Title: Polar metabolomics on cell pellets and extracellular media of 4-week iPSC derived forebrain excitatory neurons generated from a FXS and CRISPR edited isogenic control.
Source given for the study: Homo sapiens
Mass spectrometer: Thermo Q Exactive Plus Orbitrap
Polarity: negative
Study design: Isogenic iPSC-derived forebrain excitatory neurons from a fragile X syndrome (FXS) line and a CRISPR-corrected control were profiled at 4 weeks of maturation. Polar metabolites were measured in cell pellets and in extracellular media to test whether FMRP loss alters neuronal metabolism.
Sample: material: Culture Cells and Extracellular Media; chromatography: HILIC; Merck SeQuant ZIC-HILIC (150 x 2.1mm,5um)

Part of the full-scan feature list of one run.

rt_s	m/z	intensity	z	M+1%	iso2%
478	132.039	4.1e5	-	-	-
478	240.089	4.1e5	-	-	-
478	212.058	4.1e5	-	-	-
478	223.074	4.0e5	-	-	-
478	224.094	3.7e5	1	4	29
478	230.068	3.6e5	-	-	-
478	267.100	3.5e5	-	-	-
478	269.116	3.4e5	-	-	-
478	94.040	3.4e5	-	-	-
478	218.104	3.1e5	-	-	-
478	253.085	3.1e5	-	-	-
478	257.116	2.9e5	-	-	-
478	106.048	2.9e5	-	-	-
478	167.057	2.9e5	-	-	-
478	227.105	2.8e5	-	-	-
478	246.100	2.7e5	-	-	-
478	282.111	2.7e5	-	-	-
478	266.116	2.6e5	-	-	-
478	217.084	2.6e5	-	-	-
478	220.084	2.5e5	-	-	-
478	195.067	2.4e5	-	-	-
478	367.047	2.4e5	-	-	-
478	231.089	2.4e5	-	-	-
478	258.100	2.3e5	-	-	-
478	168.041	2.3e5	-	-	-
478	187.081	2.3e5	-	-	-
478	216.052	2.2e5	-	-	-
478	170.072	2.2e5	-	-	-
478	231.100	2.2e5	-	-	-
478	206.068	2.2e5	-	-	-
478	229.073	2.1e5	-	-	-
478	238.085	2.0e5	-	-	-
478	222.078	2.0e5	-	-	-
478	201.041	2.0e5	-	-	-
478	278.116	1.9e5	-	-	-
478	188.046	1.9e5	-	-	-
478	99.055	1.8e5	-	-	-
478	226.110	1.8e5	-	-	-
478	141.020	1.8e5	-	-	-
478	208.062	1.8e5	-	-	-
478	215.105	1.8e5	-	-	-
478	250.085	1.8e5	-	-	-
478	268.096	1.8e5	-	-	-
478	121.003	1.8e5	-	-	-
478	259.095	1.8e5	-	-	-
478	285.111	1.7e5	-	-	-
478	296.127	1.7e5	-	-	-
478	238.073	1.7e5	-	-	-
478	83.013	1.6e5	-	-	-
478	226.085	1.6e5	-	-	-
478	165.066	1.5e5	-	-	-
478	263.105	1.5e5	-	-	-
478	204.052	1.5e5	-	-	-
478	244.120	1.5e5	-	-	-
478	248.065	1.5e5	-	-	-
478	280.132	1.5e5	-	-	-
478	192.088	1.5e5	-	-	-
478	198.042	1.4e5	-	-	-
478	260.116	1.4e5	-	-	-
478	238.110	1.4e5	-	-	-
478	236.078	1.4e5	-	-	-
478	148.070	1.4e5	-	-	-
478	276.101	1.3e5	-	-	-
478	247.095	1.3e5	-	-	-
478	207.052	1.3e5	-	-	-
478	260.079	1.2e5	-	-	-
478	297.111	1.2e5	-	-	-
478	291.112	1.2e5	-	-	-
478	228.100	1.2e5	-	-	-
478	252.089	1.2e5	-	-	-
478	156.031	1.2e5	-	-	-
478	309.122	1.2e5	-	-	-
478	254.116	1.1e5	-	-	-
478	284.127	1.1e5	-	-	-
478	229.092	1.1e5	-	-	-
478	246.063	1.1e5	-	-	-
478	229.109	1.1e5	-	-	-
478	305.127	1.0e5	-	-	-
478	290.117	9.5e4	-	-	-
478	268.084	9.2e4	-	-	-
478	287.127	1.2e5	-	-	-
479	283.030	3.9e5	-	-	-
479	361.008	3.2e5	-	-	-
479	109.003	2.5e5	-	-	-
479	179.093	2.0e5	-	-	-
479	194.057	2.0e5	-	-	-
479	170.056	1.8e5	-	-	-
479	190.081	1.6e5	-	-	-
479	253.121	1.6e5	-	-	-
479	273.111	1.5e5	-	-	-
479	156.041	1.5e5	-	-	-
479	546.173	1.5e5	-	-	-
479	129.045	1.4e5	-	-	-
479	83.032	1.4e5	-	-	-
479	445.083	1.3e5	1	12	-
479	233.104	1.3e5	-	-	-
479	256.121	1.2e5	-	-	-
479	270.100	1.1e5	-	-	-
479	265.121	9.7e4	-	-	-
479	250.094	9.7e4	-	-	-
479	375.078	9.3e4	-	-	-
479	295.131	9.0e4	-	-	-
479	258.111	8.8e4	-	-	-
479	303.112	8.6e4	-	-	-
479	266.080	8.5e4	-	-	-
479	547.170	6.0e5	1	23	6
480	75.007	7.2e5	-	-	-
480	195.051	4.8e5	-	-	-
480	154.055	3.5e5	-	-	-
480	359.120	3.1e5	-	-	-
480	119.034	2.9e5	-	-	-
480	72.992	2.8e5	-	-	-
480	99.008	1.6e5	-	-	-
480	154.070	1.5e5	-	-	-
480	297.153	1.3e5	-	-	-
480	544.158	1.0e5	-	-	-
480	234.063	1.0e5	-	-	-
480	463.094	8.0e4	-	-	-
480	232.120	8.0e4	-	-	-
482	365.052	7.3e5	-	-	-
482	85.028	4.6e5	-	-	-
482	154.056	2.6e5	-	-	-
482	169.097	2.2e5	-	-	-
482	125.023	1.8e5	-	-	-
482	242.052	1.6e5	-	-	-
482	85.039	1.4e5	-	-	-
482	282.034	1.1e5	-	-	-
482	417.189	1.1e5	-	-	-
482	95.013	1.1e5	-	-	-
482	279.111	8.9e4	-	-	-
482	360.011	8.1e4	-	-	-
482	381.085	7.8e4	-	-	-
483	121.029	4.9e5	-	-	-
483	258.047	1.7e5	-	-	-
483	306.111	9.2e4	-	-	-
483	236.053	8.9e4	-	-	-
483	473.240	8.2e4	-	-	-
483	412.103	7.7e4	-	-	-
483	248.115	7.6e4	-	-	-
485	165.018	1.9e5	-	-	-
485	128.071	1.6e5	-	-	-
485	173.065	1.3e5	-	-	-
485	163.069	1.2e5	-	-	-
485	209.068	1.2e5	-	-	-
485	96.968	1.1e5	-	-	-
485	192.052	1.1e5	-	-	-
485	178.081	1.0e5	-	-	-
485	217.109	1.0e5	-	-	-
485	310.106	8.5e4	-	-	-
485	254.080	8.1e4	-	-	-
486	153.030	3.6e5	-	-	-
486	164.057	2.3e5	-	-	-
486	145.061	1.7e5	-	-	-
486	174.030	1.4e5	-	-	-
486	144.066	1.3e5	-	-	-
486	174.086	1.1e5	-	-	-
486	145.040	1.0e5	-	-	-
486	258.063	8.6e4	-	-	-
488	175.025	1.7e5	-	-	-
488	103.039	1.6e5	-	-	-
488	301.059	9.0e4	-	-	-
489	194.038	2.4e5	-	-	-
489	174.049	1.3e5	-	-	-
489	133.065	1.2e5	-	-	-
489	148.087	1.2e5	-	-	-
489	245.116	1.1e5	-	-	-
489	292.132	9.2e4	-	-	-
489	223.083	7.9e4	-	-	-
489	225.078	7.8e4	-	-	-
490	90.970	1.5e5	-	-	-
492	271.132	1.1e5	-	-	-
492	112.014	9.9e4	-	-	-
492	466.124	8.2e4	-	-	-
493	113.034	6.9e5	-	-	-
493	220.084	2.4e5	-	-	-
493	119.035	1.9e5	-	-	-
493	134.054	1.7e5	-	-	-
493	311.110	1.3e5	-	-	-
493	219.052	1.1e5	-	-	-
493	178.081	1.1e5	-	-	-
493	211.081	9.9e4	-	-	-
493	136.039	8.7e4	-	-	-
495	123.044	1.0e5	-	-	-
496	363.091	3.5e5	1	15	-
496	281.116	2.0e5	1	6	-
496	285.082	1.7e5	-	-	-
496	146.024	1.5e5	-	-	-
496	188.046	1.4e5	-	-	-
496	235.074	1.4e5	-	-	-
496	379.083	1.1e5	-	-	-
496	305.012	1.1e5	-	-	-
496	460.168	1.1e5	1	17	-
496	224.058	1.1e5	-	-	-
496	385.073	9.7e4	-	-	-
496	258.111	9.4e4	-	-	-
496	161.035	9.1e4	-	-	-
496	247.095	8.7e4	-	-	-
496	310.143	8.2e4	-	-	-
496	223.083	8.1e4	-	-	-
496	251.069	7.9e4	-	-	-
